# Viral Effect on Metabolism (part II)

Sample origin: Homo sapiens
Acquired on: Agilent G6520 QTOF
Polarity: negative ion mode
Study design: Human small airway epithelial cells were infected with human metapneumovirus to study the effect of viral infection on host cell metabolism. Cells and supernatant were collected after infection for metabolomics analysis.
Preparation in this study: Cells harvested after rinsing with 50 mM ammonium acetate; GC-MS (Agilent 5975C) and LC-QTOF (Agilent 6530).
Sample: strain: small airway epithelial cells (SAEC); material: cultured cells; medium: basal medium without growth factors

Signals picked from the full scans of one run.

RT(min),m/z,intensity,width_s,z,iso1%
10.70,330.979,2.1e3,18,-,-
10.70,456.834,2.0e3,41,-,-
10.70,295.043,1.7e3,21,-,-
10.70,353.021,1.4e3,31,-,-
10.70,247.983,1.3e3,31,-,-
10.70,382.981,1.3e3,30,-,-
10.70,337.038,1.2e3,15,-,-
10.72,249.033,2.6e3,16,-,-
10.72,612.794,2.1e3,37,-,-
10.72,360.991,1.9e3,60,-,-
10.72,263.012,1.8e3,32,-,-
10.72,416.889,1.6e3,15,-,-
10.72,307.113,9.9e2,17,-,-
10.73,480.969,1.9e3,57,-,-
10.73,328.895,1.5e3,22,-,-
10.73,304.935,1.1e3,12,-,-
10.75,225.080,1.7e3,101,-,-
10.75,354.855,1.6e3,77,-,-
10.75,434.946,1.5e3,42,-,-
10.75,392.935,1.5e3,30,-,-
10.75,276.941,1.3e3,33,-,-
10.75,450.829,1.2e3,37,-,-
10.75,328.892,1.1e3,52,-,-
10.75,474.958,1.1e3,38,3,88
10.75,494.967,1.0e3,50,-,-
10.75,326.908,9.8e2,44,-,-
10.77,392.862,1.6e3,36,-,-
10.77,628.770,1.0e3,48,-,-
10.78,506.830,2.9e3,37,-,-
10.78,277.020,1.6e3,8,-,-
10.78,286.905,1.5e3,6,-,-
10.78,274.056,1.4e3,19,-,-
10.78,135.028,1.3e3,16,-,-
10.78,288.894,9.9e2,18,-,-
10.80,376.906,2.0e3,35,-,-
10.80,286.900,1.9e3,13,-,-
10.80,275.102,1.2e3,12,-,-
10.80,532.931,1.1e3,40,-,-
10.80,594.953,1.1e3,25,-,-
10.82,180.952,1.9e3,116,-,-
10.82,522.805,1.3e3,53,-,-
10.82,487.282,1.2e3,17,-,-
10.82,447.275,1.2e3,7,-,-
10.82,458.826,1.1e3,39,-,-
10.83,202.053,1.9e3,19,-,-
10.83,824.724,1.8e3,29,-,-
10.83,263.015,1.7e3,6,-,-
10.83,562.799,1.6e3,33,-,-
10.83,546.823,1.5e3,34,-,-
10.83,262.950,1.5e3,6,-,-
10.83,466.955,1.5e3,39,-,-
10.83,329.063,1.3e3,36,-,-
10.85,162.961,1.8e3,30,-,-
10.85,594.958,1.0e3,7,-,-
10.87,165.015,1.5e3,16,-,-
10.88,755.457,9.9e2,8,-,-
10.90,350.868,2.9e3,71,-,-
10.90,352.861,2.7e3,55,-,-
10.90,242.947,2.3e3,47,-,-
10.90,192.069,1.4e3,34,-,-
10.92,255.027,3.0e3,31,-,-
10.92,416.844,2.7e3,49,-,-
10.92,146.046,2.6e3,36,-,-
10.92,246.898,2.4e3,55,-,-
10.92,339.036,1.9e3,35,-,-
10.92,195.084,1.7e3,25,-,-
10.92,222.930,1.6e3,26,-,-
10.93,98.952,2.5e3,90,-,-
10.93,345.086,1.2e3,29,-,-
10.95,277.015,2.1e3,10,-,-
10.95,444.972,1.5e3,52,-,-
10.95,449.282,1.2e3,21,-,-
10.95,215.036,1.2e3,58,-,-
10.95,375.010,1.1e3,10,-,-
10.95,189.944,1.0e3,39,-,-
10.95,271.025,1.0e3,10,-,-
10.97,269.043,2.4e3,75,-,-
10.97,162.962,1.5e3,34,-,-
10.98,255.026,2.9e3,50,-,-
10.98,382.975,1.5e3,11,-,-
10.98,415.000,1.0e3,21,-,-
11.00,253.022,2.0e3,33,-,-
11.00,263.011,1.6e3,11,-,-
11.00,286.906,1.6e3,29,-,-
11.02,192.034,1.2e3,13,-,-
11.02,353.027,1.1e3,4,-,-
11.02,211.067,1.1e3,15,-,-
11.03,174.954,1.0e3,33,-,-
11.05,258.985,1.9e3,61,-,-
11.05,345.001,1.6e3,20,-,-
11.05,276.943,1.2e3,19,-,-
11.07,263.069,2.7e3,9,-,-
11.07,502.982,1.4e3,33,-,-
11.07,305.065,1.2e3,15,-,-
11.07,448.264,1.2e3,36,-,-
11.07,129.092,1.0e3,38,-,-
11.08,462.989,2.2e3,26,-,-
11.08,333.066,1.6e3,36,-,-
11.08,568.954,1.5e3,23,-,-
11.08,162.960,1.3e3,12,-,-
